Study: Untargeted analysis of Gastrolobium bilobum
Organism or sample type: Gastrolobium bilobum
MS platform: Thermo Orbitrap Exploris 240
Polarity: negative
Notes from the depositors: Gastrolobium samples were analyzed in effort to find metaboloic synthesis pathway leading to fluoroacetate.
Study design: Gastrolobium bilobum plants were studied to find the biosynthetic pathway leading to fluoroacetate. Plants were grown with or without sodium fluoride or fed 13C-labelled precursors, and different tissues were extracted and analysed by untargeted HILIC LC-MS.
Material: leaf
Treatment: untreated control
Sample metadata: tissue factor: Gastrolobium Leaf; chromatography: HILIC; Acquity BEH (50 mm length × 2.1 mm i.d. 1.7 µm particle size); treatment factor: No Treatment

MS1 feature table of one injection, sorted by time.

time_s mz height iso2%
73 210.8673 6.2e4 -
73 122.0247 1.1e5 -
73 188.8947 7.4e4 -
73 466.1934 5.3e4 -
73 436.2270 9.0e4 -
73 268.0050 6.1e4 -
73 183.0371 5.1e4 -
73 228.9047 5.0e4 -
73 219.9299 5.0e4 -
73 191.8551 5.1e5 -
73 248.9218 1.1e5 -
73 485.1301 7.0e4 -
73 502.1206 6.0e4 -
73 197.9632 5.9e4 -
73 202.0731 5.4e4 -
73 224.9088 2.3e5 -
73 212.8848 2.3e5 -
73 245.8948 1.9e5 -
73 361.1137 1.0e5 -
73 68.9958 6.7e4 -
74 89.0244 5.0e5 -
74 187.8559 5.0e4 -
74 186.8976 1.8e5 -
74 188.8615 1.3e5 -
74 378.1043 7.2e4 -
74 451.1380 6.0e4 -
74 388.0919 5.5e4 -
74 478.1566 3.4e5 -
74 444.1726 7.3e4 -
74 136.9098 5.6e4 -
74 186.8641 5.0e4 -
74 461.1664 2.0e5 -
74 163.9288 6.7e4 -
74 325.1507 5.6e4 -
74 377.1090 4.9e4 -
74 506.1879 1.1e5 -
74 190.8586 8.1e4 -
74 153.9000 7.3e4 -
74 394.0992 5.5e4 -
74 197.8898 3.2e5 -
74 213.8834 1.3e5 -
74 146.9234 8.3e4 -
74 335.8910 6.6e4 -
74 387.8428 4.9e4 -
75 188.9492 8.9e4 -
75 171.9469 7.7e4 -
75 68.9959 9.6e4 -
75 164.0578 7.6e4 -
75 226.9092 7.3e4 -
75 388.8414 5.5e4 -
75 199.8498 4.8e4 -
75 450.1980 1.6e5 -
75 180.8996 2.0e5 -
75 189.0768 1.9e5 -
75 120.0315 1.9e5 -
75 141.8680 1.7e5 -
75 281.0514 1.6e5 -
75 285.9086 8.3e4 -
75 194.9243 7.8e4 -
75 161.0820 7.5e4 -
75 175.9813 7.2e4 -
75 328.1250 6.2e4 -
75 311.1348 5.0e4 -
75 386.8412 2.4e5 -
75 227.0541 4.4e5 -
75 168.8871 1.3e5 -
75 199.8868 1.2e5 -
75 376.8125 7.0e4 -
76 267.0834 5.8e4 -
76 170.8709 1.4e5 -
76 172.8679 1.1e5 -
76 191.9320 6.8e4 -
76 195.8553 6.3e4 -
76 307.8559 5.7e4 -
76 144.9433 5.6e4 -
76 271.9214 5.4e4 -
76 359.1115 1.4e5 -
76 326.8299 5.6e4 -
76 145.9418 5.4e4 -
76 126.9050 5.2e4 -
76 369.1402 2.9e5 -
76 250.0429 1.1e5 -
76 364.8734 7.2e4 -
76 437.1276 1.5e5 -
76 182.8967 8.6e4 -
77 233.9297 1.1e5 -
77 427.1611 7.5e4 -
77 336.0936 7.1e4 -
77 194.9886 6.0e4 -
77 360.0549 5.3e5 -
77 441.1614 2.4e5 -
77 410.0516 1.4e5 -
77 179.0384 1.1e5 -
77 142.0664 6.5e4 -
77 308.1252 6.2e4 -
77 310.0611 4.8e5 -
77 226.8012 7.3e4 -
77 465.1441 5.1e4 -
77 216.9154 1.3e5 -
77 199.9418 1.2e5 -
77 284.9316 1.2e5 -
77 361.0582 7.0e4 -
77 361.0889 6.0e4 -
77 155.8741 1.9e5 -
77 157.8720 1.1e5 -
77 519.1719 8.0e4 -
77 261.9418 7.1e4 -
77 444.1722 6.5e4 -
78 350.0730 2.1e5 -
78 273.0018 1.1e5 -
78 311.9237 6.7e4 -
78 73.0295 3.3e5 -
78 233.9358 2.0e5 -
78 291.0358 1.2e5 -
78 185.0067 1.1e5 -
78 338.8594 5.8e4 -
78 326.9212 5.1e4 -
78 433.2082 1.3e5 -
78 298.0499 9.4e4 -
78 232.7638 5.2e4 -
78 257.0280 2.4e5 -
78 214.9177 2.2e5 -
78 257.9473 2.1e5 -
78 201.9969 2.0e5 -
78 231.0122 1.3e5 -
78 505.2290 8.2e4 -
78 68.9959 7.9e4 -
78 366.0933 7.5e4 -
78 287.9576 6.7e4 -
78 288.9653 4.1e5 -
78 269.9110 1.7e5 -
78 244.8891 1.7e5 -
78 235.9185 9.7e4 -
78 310.9473 8.5e4 -
78 172.9543 6.0e4 -
78 274.9496 5.3e4 -
78 281.0090 5.2e4 -
78 478.1566 2.3e5 -
78 461.1666 1.4e5 -
78 533.1876 7.6e4 -
78 271.9080 6.6e4 -
78 218.9444 6.4e4 -
78 301.8630 5.0e4 -
78 208.9123 2.1e5 -
78 279.0358 1.9e5 -
78 388.8900 1.2e5 -
79 301.0153 4.3e5 -
79 242.8921 2.3e5 -
79 189.0041 2.1e5 -
79 241.8842 1.5e5 -
79 451.1376 7.0e4 -
79 261.0252 5.5e4 -
79 277.8611 1.4e5 -
79 243.8812 1.1e5 -
79 279.8579 9.0e4 -
79 257.8192 3.4e5 -
79 59.0138 2.0e5 -
79 295.0306 1.8e5 -
79 297.8691 1.0e5 -
79 283.0307 1.0e5 -
79 197.8079 9.6e4 -
79 363.1564 9.1e4 -
79 195.8109 7.3e4 -
79 308.0622 5.5e4 -
79 243.0188 5.1e4 -
79 159.0299 3.1e5 -
79 261.8925 1.8e5 -
79 255.8222 3.5e5 -
79 362.8747 2.0e5 -
79 259.8162 1.2e5 -
79 299.8661 1.1e5 -
79 547.2033 7.5e4 -
79 258.9588 5.3e4 -
79 161.0092 1.6e5 -
79 159.8868 6.2e4 -
79 263.8895 1.2e5 -
79 216.9934 1.1e5 -
79 227.0587 8.2e4 -
79 177.0629 7.5e4 -
79 192.8997 6.8e4 -
79 317.8303 5.1e4 -
80 224.0048 4.7e5 -
80 475.1822 4.7e5 -
80 224.8035 1.1e5 -
80 366.8572 1.1e5 -
80 68.9959 9.1e4 -
80 492.1723 3.5e5 -
80 427.1612 1.3e5 -
80 465.1536 1.1e5 -
80 370.0993 9.0e4 -
80 68.0142 8.9e4 -
80 197.8522 7.4e4 -
80 337.8434 5.6e4 -
80 254.0074 4.8e4 -
80 293.0127 2.8e5 -
80 214.9964 2.7e5 -
80 314.1093 2.2e5 -
80 205.9942 2.1e5 -
80 297.1192 1.2e5 -
80 287.0904 6.3e4 -
